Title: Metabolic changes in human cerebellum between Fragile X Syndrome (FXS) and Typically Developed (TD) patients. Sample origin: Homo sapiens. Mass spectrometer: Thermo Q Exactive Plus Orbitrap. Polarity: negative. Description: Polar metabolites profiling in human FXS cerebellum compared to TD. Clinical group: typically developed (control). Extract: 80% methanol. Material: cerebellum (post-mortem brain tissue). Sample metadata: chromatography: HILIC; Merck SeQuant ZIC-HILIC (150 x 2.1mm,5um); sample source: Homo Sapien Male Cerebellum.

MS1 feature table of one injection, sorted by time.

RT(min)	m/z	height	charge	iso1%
8.82	78.958	1.3e5	-	-
8.82	123.044	1.2e5	-	-
8.82	175.091	6.9e4	-	-
8.82	349.089	6.6e4	-	-
8.82	359.050	6.1e4	1	13
8.82	377.014	4.3e4	-	-
8.82	220.974	4.3e4	-	-
8.82	365.058	4.1e4	-	-
8.82	377.062	3.7e4	-	-
8.82	524.068	3.6e4	1	15
8.82	385.129	2.9e4	-	-
8.82	540.108	2.2e4	-	-
8.82	387.045	3.9e4	-	-
8.82	381.032	2.2e4	-	-
8.84	371.071	1.9e5	1	16
8.84	120.065	1.7e5	-	-
8.84	97.028	6.0e4	-	-
8.84	256.963	4.7e4	-	-
8.84	228.064	4.2e4	-	-
8.84	338.996	3.2e4	-	-
8.84	230.024	3.1e4	-	-
8.87	196.022	1.1e5	-	-
8.87	267.073	8.8e4	1	6
8.87	177.048	7.7e4	-	-
8.87	212.013	7.3e4	-	-
8.87	518.070	3.2e4	-	-
8.87	357.107	2.6e4	-	-
8.87	313.959	2.6e4	-	-
8.87	627.124	2.2e4	-	-
8.87	510.052	4.1e4	1	17
8.87	364.993	2.3e4	-	-
8.89	301.066	1.3e5	1	22
8.89	356.985	6.8e4	-	-
8.89	295.265	5.5e4	-	-
8.89	122.984	3.5e4	-	-
8.89	500.233	3.5e4	-	-
8.89	183.139	3.4e4	-	-
8.89	126.055	3.3e4	-	-
8.89	358.981	3.2e4	-	-
8.89	365.041	3.1e4	-	-
8.89	127.039	3.1e4	-	-
8.89	109.941	2.5e4	-	-
8.89	532.035	2.2e4	-	-
8.90	329.061	2.0e5	1	11
8.90	363.046	7.0e4	-	-
8.90	362.998	6.0e4	-	-
8.90	274.014	4.0e4	-	-
8.90	317.039	3.7e4	-	-
8.90	336.001	3.5e4	-	-
8.91	101.060	1.8e5	-	-
8.91	130.086	1.2e5	-	-
8.91	160.061	1.1e5	-	-
8.91	174.028	1.0e5	-	-
8.91	300.049	8.9e4	1	27
8.91	209.953	8.7e4	-	-
8.91	91.029	3.9e4	-	-
8.91	525.957	2.8e4	-	-
8.91	99.008	2.7e4	-	-
8.91	228.976	2.6e4	-	-
8.91	235.951	2.6e4	-	-
8.91	315.097	2.5e4	-	-
8.91	343.091	2.2e4	-	-
8.92	496.037	4.8e4	1	20
8.92	518.018	2.4e4	1	23
8.92	384.980	2.4e4	-	-
8.92	523.961	2.3e4	1	49
8.92	324.981	2.3e4	-	-
8.94	125.964	2.1e5	-	-
8.94	345.034	4.5e4	1	18
8.94	145.955	3.2e4	-	-
8.94	249.150	3.1e4	-	-
8.94	185.056	2.8e4	-	-
8.94	143.034	2.6e4	-	-
8.94	89.924	2.4e4	-	-
8.94	115.050	2.4e4	-	-
8.94	168.049	2.3e4	-	-
8.94	323.047	2.3e4	-	-
8.94	144.915	2.3e4	-	-
8.94	156.066	2.1e4	-	-
8.94	514.248	2.1e4	-	-
8.96	143.959	8.4e4	-	-
8.96	144.975	8.3e4	-	-
8.96	233.955	8.3e4	-	-
8.96	169.985	7.9e4	-	-
8.96	103.998	7.2e4	-	-
8.96	133.026	5.0e4	-	-
8.96	169.954	4.5e4	-	-
8.96	116.920	3.9e4	-	-
8.96	343.967	3.0e4	-	-
8.96	123.948	2.6e4	-	-
8.96	558.065	2.4e4	-	-
8.96	353.897	2.3e4	-	-
8.97	321.985	6.1e4	-	-
8.97	509.945	2.9e4	-	-
8.99	232.955	1.5e5	1	12
8.99	342.970	1.3e5	1	4
8.99	229.961	8.6e4	-	-
8.99	303.024	7.4e4	1	8
8.99	101.933	5.3e4	-	-
8.99	343.118	3.2e4	-	-
